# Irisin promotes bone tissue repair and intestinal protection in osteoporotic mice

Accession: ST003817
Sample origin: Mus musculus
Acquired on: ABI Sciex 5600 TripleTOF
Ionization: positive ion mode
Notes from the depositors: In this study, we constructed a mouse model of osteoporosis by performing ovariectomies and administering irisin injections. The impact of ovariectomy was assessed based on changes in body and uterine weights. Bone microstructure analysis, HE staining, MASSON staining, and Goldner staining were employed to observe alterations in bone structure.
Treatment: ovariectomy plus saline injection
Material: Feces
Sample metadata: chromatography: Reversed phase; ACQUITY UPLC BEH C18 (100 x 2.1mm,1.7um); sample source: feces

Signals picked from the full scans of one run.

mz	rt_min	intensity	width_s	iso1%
75.1004	10.85	2.0e6	61	-
679.5482	10.88	3.9e6	36	43
83.0610	10.89	6.9e6	5	-
101.0349	10.89	6.0e6	3	-
113.0712	10.89	5.6e6	5	4
101.0712	10.89	3.7e6	5	-
76.0400	10.89	2.3e6	3	-
115.0504	10.89	1.7e6	6	-
112.0508	10.89	1.4e6	5	-
97.0766	10.89	1.0e6	6	-
123.0792	10.90	5.3e6	6	12
140.0819	10.90	5.1e6	6	9
85.0402	10.90	4.8e6	3	-
100.0639	10.90	4.6e6	3	-
99.0559	10.90	3.2e6	3	-
139.0743	10.90	2.4e6	3	-
81.0453	10.90	1.6e6	3	-
163.0979	10.90	9.2e5	4	-
110.0715	10.92	1.5e6	5	-
112.0873	10.92	1.1e6	5	-
87.0922	10.95	5.2e6	10	-
98.0936	10.95	1.0e6	9	-
87.0922	11.01	5.3e6	18	-
298.3106	11.01	9.0e5	11	-
425.2149	11.02	2.4e6	43	24
403.2329	11.02	2.1e6	69	-
568.4269	11.04	2.4e6	8	43
567.4199	11.04	9.4e5	8	-
110.0715	11.05	9.1e5	6	-
98.0936	11.07	9.5e5	15	-
113.0712	11.08	7.5e6	6	-
83.0610	11.08	7.2e6	6	5
76.0400	11.08	2.6e6	4	-
100.0640	11.08	2.2e6	4	-
97.0766	11.08	9.1e5	6	-
140.0819	11.09	4.4e6	5	-
85.0402	11.09	3.7e6	3	-
123.0791	11.09	3.3e6	5	-
99.0559	11.09	3.0e6	3	-
139.0742	11.09	2.0e6	4	-
81.0453	11.09	1.6e6	3	-
444.3321	11.09	1.5e6	47	-
113.0349	11.09	1.4e6	6	-
156.0769	11.09	1.2e6	4	-
100.1090	11.14	4.0e6	10	-
532.3846	11.14	2.7e6	47	-
620.4369	11.14	2.1e6	47	41
493.3138	11.14	1.7e6	37	32
537.3398	11.14	1.3e6	29	37
581.3660	11.14	9.3e5	35	-
413.3781	11.15	4.7e6	27	-
488.3584	11.15	2.1e6	52	35
664.4624	11.15	1.7e6	53	36
100.0967	11.15	9.5e5	8	-
88.0762	11.16	3.7e6	16	-
100.1158	11.16	3.1e6	7	-
576.4107	11.16	2.6e6	46	38
449.2872	11.16	1.5e6	40	28
708.4875	11.16	1.2e6	32	39
414.3814	11.18	1.4e6	28	-
83.0610	11.21	6.2e6	5	5
113.0712	11.21	5.3e6	5	-
140.0819	11.21	3.7e6	6	-
99.0559	11.21	2.4e6	7	-
76.0400	11.21	2.4e6	6	-
115.0504	11.21	1.6e6	7	-
128.1386	11.21	1.5e6	23	-
112.0508	11.22	9.3e5	6	-
101.0348	11.23	5.1e6	5	-
85.0402	11.24	4.5e6	8	-
123.0792	11.24	4.2e6	6	-
100.0640	11.24	2.2e6	5	-
81.0453	11.24	1.4e6	7	-
139.0744	11.24	1.2e6	6	-
631.4907	11.24	1.1e6	12	-
284.2950	11.28	2.0e6	16	19
322.3052	11.28	1.2e6	73	-
87.0922	11.32	5.4e6	8	-
383.3675	11.37	1.0e6	12	39
100.0639	11.38	1.0e6	6	-
140.0818	11.38	9.7e5	4	-
128.1394	11.40	1.2e6	4	-
101.0348	11.42	3.5e6	8	-
128.1388	11.42	1.6e6	18	-
76.0400	11.42	1.3e6	5	-
115.0505	11.42	1.1e6	5	-
111.0920	11.46	7.6e6	20	-
110.0203	11.46	5.8e6	4	-
705.5634	11.48	1.5e6	26	51
113.0712	11.49	4.5e6	3	-
85.0402	11.49	3.2e6	3	-
140.0819	11.49	2.9e6	4	-
99.0559	11.49	1.9e6	3	-
139.0747	11.49	1.4e6	3	-
749.5537	11.49	1.1e6	34	55
587.5486	11.49	1.0e6	95	-
88.0762	11.51	3.7e6	75	5
87.0922	11.53	5.6e6	9	-
100.1159	11.53	3.7e6	10	-
116.1436	11.53	2.0e6	154	12
101.0348	11.56	4.9e6	4	-
76.0400	11.56	1.8e6	3	-
83.0610	11.57	4.9e6	5	-
113.0712	11.57	4.6e6	4	-
101.0712	11.57	3.0e6	4	-
88.1126	11.57	2.9e6	102	-
99.0558	11.57	2.3e6	3	-
115.0505	11.57	1.4e6	3	-
139.0748	11.57	1.3e6	3	-
81.0453	11.57	1.2e6	7	-
110.0203	11.58	5.6e6	10	-
125.0904	11.60	5.5e6	3	-
128.1386	11.62	1.6e6	21	-
128.1474	11.62	1.3e6	42	-
142.1538	11.62	1.2e6	19	-
100.0961	11.63	1.4e6	23	-
83.0610	11.64	5.2e6	3	-
113.0712	11.64	5.0e6	2	-
101.0348	11.64	3.0e6	2	-
123.0791	11.64	2.3e6	6	-
99.0559	11.64	1.9e6	3	-
140.0819	11.64	1.8e6	4	-
100.0640	11.64	1.7e6	6	-
115.0504	11.64	1.7e6	4	-
112.0508	11.64	1.2e6	4	-
75.1004	11.66	2.5e6	22	-
139.1231	11.67	9.1e6	19	-
110.0203	11.67	6.0e6	10	-
522.5976	11.67	9.9e5	23	-
397.3831	11.69	5.9e6	47	29
83.0610	11.74	5.7e6	3	-
113.0712	11.74	4.3e6	3	-
101.0348	11.74	2.9e6	3	-
76.0400	11.74	2.6e6	3	-
85.0402	11.74	2.5e6	4	-
99.0559	11.74	1.6e6	3	-
158.1541	11.74	1.3e6	173	-
383.2042	11.74	1.2e6	141	-
115.0505	11.74	1.2e6	6	-
94.0656	11.76	1.3e6	169	-
141.1387	11.77	8.7e6	104	-
111.0920	11.77	8.3e6	60	-
128.1387	11.77	1.7e6	13	-
87.0922	11.78	5.4e6	15	-
83.0610	11.80	6.5e6	3	3
113.0712	11.80	6.0e6	3	-
123.0793	11.80	4.7e6	3	11
140.0819	11.80	4.5e6	4	-
85.0402	11.80	4.5e6	3	-
76.0400	11.80	2.1e6	3	-
81.0454	11.80	2.0e6	4	-
112.0508	11.80	1.0e6	4	-
101.0349	11.84	5.7e6	3	-
128.1485	11.84	1.7e6	135	-
110.0203	11.88	6.1e6	6	-
87.0922	11.91	5.2e6	22	-
128.1386	11.91	1.7e6	22	-
158.1905	11.93	9.8e5	137	-
101.0348	11.94	4.7e6	5	-
101.0712	11.94	2.6e6	7	-
140.0819	11.97	2.0e6	3	-
113.0712	11.98	4.2e6	6	-
99.0559	11.98	2.0e6	6	-
127.1232	12.00	3.1e6	167	-
75.1004	12.00	2.2e6	6	-
429.3731	12.00	1.7e6	12	38
155.1543	12.02	3.2e6	166	-
101.0712	12.05	2.5e6	3	-
83.0610	12.06	6.2e6	3	-
101.0348	12.06	4.4e6	2	-
113.0712	12.06	4.2e6	3	-
123.0794	12.06	2.9e6	3	-
115.0504	12.06	2.1e6	3	-
85.0402	12.06	2.0e6	3	-
140.0818	12.06	1.8e6	3	-
99.0559	12.06	1.4e6	3	-
112.0508	12.06	1.3e6	3	-
110.0715	12.06	1.2e6	3	-
97.0766	12.06	1.0e6	3	-
110.0203	12.08	6.4e6	8	-
139.1231	12.09	9.2e6	32	-
85.0847	12.09	4.7e6	20	-
100.1089	12.09	3.3e6	6	-
98.5125	12.09	3.1e6	26	-
113.0712	12.15	3.8e6	4	-
128.1392	12.15	1.6e6	18	-
142.1649	12.15	9.8e5	14	-
128.1073	12.16	2.6e6	173	-
141.1467	12.16	1.7e6	145	-
113.0712	12.21	4.1e6	2	-
99.0559	12.21	2.3e6	2	-
85.0402	12.21	2.0e6	3	-
81.0454	12.21	1.2e6	8	-
139.0749	12.21	8.9e5	4	-
83.0610	12.22	5.3e6	2	-
101.0349	12.22	4.1e6	3	-
101.0712	12.22	2.4e6	3	-
76.0400	12.22	2.1e6	3	-
115.0505	12.22	1.7e6	2	-
110.0203	12.25	6.4e6	29	-
131.1625	12.25	1.3e6	151	-
100.1158	12.26	4.3e6	10	-
695.5703	12.26	1.7e6	45	-
100.0961	12.26	9.1e5	6	-
75.1005	12.27	2.3e6	6	-
83.0610	12.29	6.8e6	3	-
113.0712	12.29	5.0e6	3	-
85.0402	12.29	3.1e6	2	-
140.0819	12.29	2.3e6	4	-
112.0509	12.29	1.2e6	3	-
97.0767	12.29	1.1e6	3	-
110.0715	12.29	1.1e6	4	-
112.0873	12.29	1.0e6	3	-
125.0843	12.29	9.1e5	8	-
115.0505	12.30	1.4e6	8	-
98.0936	12.32	1.0e6	17	-
101.0349	12.34	5.2e6	3	-
76.0400	12.34	1.8e6	6	-
75.1005	12.35	2.1e6	7	-
99.0559	12.36	1.8e6	5	-
81.0454	12.36	1.1e6	7	-
85.0847	12.41	4.6e6	18	-
139.1231	12.47	8.9e6	13	-
101.0348	12.48	3.5e6	3	-
101.0712	12.48	2.1e6	6	-
75.1004	12.51	2.5e6	8	-
87.0922	12.53	5.5e6	14	-
125.0904	12.53	5.0e6	6	-
83.0610	12.53	3.4e6	8	-
113.0712	12.53	2.6e6	5	-
123.0791	12.53	1.8e6	3	-
664.4576	12.55	2.1e6	26	30
709.5386	12.55	1.9e6	43	49
685.4357	12.55	1.8e6	22	-
156.1749	12.56	7.4e6	150	-
75.1005	12.56	2.6e6	5	-
128.1386	12.56	1.9e6	29	-
790.5898	12.56	1.2e6	19	62
689.6117	12.56	1.1e6	36	-
591.5828	12.56	8.9e5	28	-
100.1158	12.57	3.7e6	10	-
83.0610	12.58	4.0e6	3	-
331.2845	12.58	3.4e6	36	-
113.0713	12.58	3.3e6	3	-
101.0349	12.58	2.4e6	3	-
99.0559	12.58	2.1e6	4	-
123.0801	12.58	2.0e6	4	-
76.0400	12.58	1.6e6	4	-
99.1005	12.60	9.3e6	4	-
313.2738	12.60	5.4e6	36	19
663.4537	12.60	4.8e6	22	-
85.0850	12.60	3.9e6	4	-
688.6085	12.60	2.7e6	32	-
128.1396	12.60	1.4e6	6	-
708.5127	12.61	3.4e6	21	43
429.3734	12.61	2.4e6	8	31
101.1095	12.61	2.2e6	155	-
680.4807	12.61	1.4e6	21	53
686.4397	12.61	9.1e5	19	-
762.5590	12.62	7.4e6	22	54
736.5425	12.62	2.2e6	18	56
99.1003	12.63	9.5e6	5	-
98.5126	12.63	4.2e6	22	-
128.1391	12.63	1.7e6	14	-
87.0923	12.64	6.1e6	8	-
88.1126	12.64	3.1e6	60	9
140.0819	12.64	2.8e6	2	-
75.1005	12.64	2.8e6	3	-
144.9823	12.65	8.1e6	29	-
87.0559	12.65	3.6e6	5	-
808.5834	12.65	1.9e6	4	48
811.6042	12.65	1.8e6	5	50
780.5516	12.65	1.7e6	2	50
115.0868	12.65	1.0e6	152	-
832.5832	12.65	9.4e5	3	-
126.0777	12.67	9.0e6	3	-
134.0813	12.67	6.6e6	3	-
194.1180	12.67	4.0e6	3	-
146.9804	12.67	3.7e6	28	-
130.0614	12.67	3.0e6	3	-
152.0933	12.67	2.5e6	3	-
159.1494	12.67	2.2e6	3	-
180.9902	12.68	8.5e6	8	-
122.5474	12.68	7.5e6	3	-
91.0281	12.68	7.2e6	3	-
82.0229	12.68	6.9e6	3	-
82.5377	12.68	6.6e6	29	-
786.6014	12.68	6.3e6	5	48
132.5314	12.68	6.2e6	3	-
138.9955	12.68	5.7e6	3	-
157.9888	12.68	5.6e6	2	-
287.8891	12.68	5.5e6	2	-
154.4859	12.68	5.5e6	2	-
328.9158	12.68	5.2e6	2	-
84.9603	12.68	5.0e6	2	-
102.5329	12.68	5.0e6	3	-
101.5092	12.68	4.6e6	3	-
112.5184	12.68	4.5e6	3	-
398.7627	12.68	4.3e6	3	40
276.0271	12.68	4.2e6	2	-
782.5700	12.68	3.8e6	5	44
140.9619	12.68	3.8e6	2	-
208.0399	12.68	3.6e6	2	-
170.9854	12.68	3.4e6	3	-
91.0091	12.68	3.1e6	3	-
140.9859	12.68	3.0e6	2	-
207.0179	12.68	2.9e6	3	-
154.0052	12.68	2.9e6	2	-
92.5228	12.68	2.8e6	3	-
92.5040	12.68	2.5e6	3	-
784.5846	12.68	2.5e6	5	46
171.0060	12.68	2.3e6	2	-
174.9992	12.68	2.3e6	2	-
97.9693	12.68	2.2e6	8	-
806.5696	12.68	2.2e6	5	53
143.9970	12.68	2.2e6	2	-
220.5390	12.68	2.2e6	3	-
113.5187	12.68	2.1e6	3	-
123.0407	12.68	2.0e6	39	-
132.0353	12.68	1.8e6	3	-
78.9996	12.68	1.7e6	3	-
103.0323	12.68	1.5e6	3	-
95.0444	12.68	1.4e6	8	-
165.9913	12.68	1.3e6	2	-
160.9839	12.68	1.2e6	4	-
94.5460	12.68	1.1e6	13	-
410.7625	12.68	1.1e6	3	-
241.0524	12.68	1.1e6	4	-
92.0054	12.68	1.1e6	3	-
834.6010	12.68	1.0e6	4	50
209.0133	12.68	9.7e5	3	-
129.9588	12.68	9.7e5	8	-
424.7783	12.68	9.6e5	3	-
83.5365	12.68	9.6e5	9	-
115.9644	12.69	8.8e6	5	-
89.0089	12.69	8.3e6	4	-
114.0172	12.69	7.7e6	20	-
88.5097	12.69	7.4e6	17	-
90.0090	12.69	7.2e6	14	-
77.9994	12.69	5.2e6	35	-
110.5190	12.69	3.8e6	13	-
810.6009	12.69	3.8e6	5	-
99.0128	12.69	3.4e6	26	-
153.9936	12.69	3.2e6	6	-
117.9599	12.69	2.9e6	5	-
112.9671	12.69	2.3e6	8	-
90.0076	12.69	2.1e6	16	-
83.5176	12.69	2.0e6	3	-
205.0175	12.69	1.7e6	3	-
163.9911	12.69	1.3e6	4	-
82.0197	12.69	1.2e6	3	-
101.0105	12.69	1.1e6	3	-
341.9242	12.69	1.0e6	4	-
174.9879	12.69	9.3e5	5	-
195.9939	12.70	8.7e6	9	-
165.9833	12.70	6.7e6	9	-
406.7486	12.70	3.8e6	5	47
130.5218	12.70	3.6e6	5	-
420.7645	12.70	2.1e6	5	29
178.9911	12.70	1.9e6	9	-
471.2464	12.70	1.5e6	5	83
224.9888	12.70	1.4e6	5	-
463.2601	12.70	1.3e6	3	-
193.0067	12.70	1.2e6	7	-
472.2474	12.70	1.2e6	3	-
627.5354	12.70	1.1e6	3	-
418.7485	12.70	1.1e6	5	61
108.0233	12.71	2.4e6	7	-
154.9673	12.71	2.4e6	13	-
119.0139	12.71	2.1e6	5	-
166.9911	12.71	1.7e6	7	-
181.9782	12.71	1.4e6	7	-
125.9644	12.71	1.0e6	12	-
125.5297	12.71	9.0e5	7	-
111.0393	12.72	2.5e6	24	-
166.9547	12.72	1.0e6	7	-
116.5245	12.73	3.3e6	9	-
140.9514	12.74	1.9e6	11	-
155.9909	12.74	1.5e6	28	-
196.0171	12.74	1.3e6	17	-
249.9394	12.77	2.0e6	24	-
227.9832	12.77	1.0e6	28	-
199.0298	12.77	9.8e5	22	-
152.9952	12.78	5.4e6	28	-
147.9707	12.78	3.9e6	24	-
95.5022	12.78	2.0e6	22	-
219.5388	12.78	1.8e6	19	-
99.0110	12.78	1.8e6	24	-
94.5028	12.79	2.6e6	24	-
153.0112	12.79	9.4e5	24	-
139.1231	12.80	2.1e6	11	-
173.0305	12.81	7.7e6	27	-
213.9833	12.82	4.8e6	5	-
147.0311	12.82	3.6e6	26	-
131.9300	12.82	2.5e6	7	-
180.9509	12.82	2.1e6	11	-
182.9480	12.82	2.0e6	11	-
170.9613	12.82	1.6e6	5	-
215.9799	12.82	1.4e6	3	-
189.9594	12.82	1.1e6	8	-
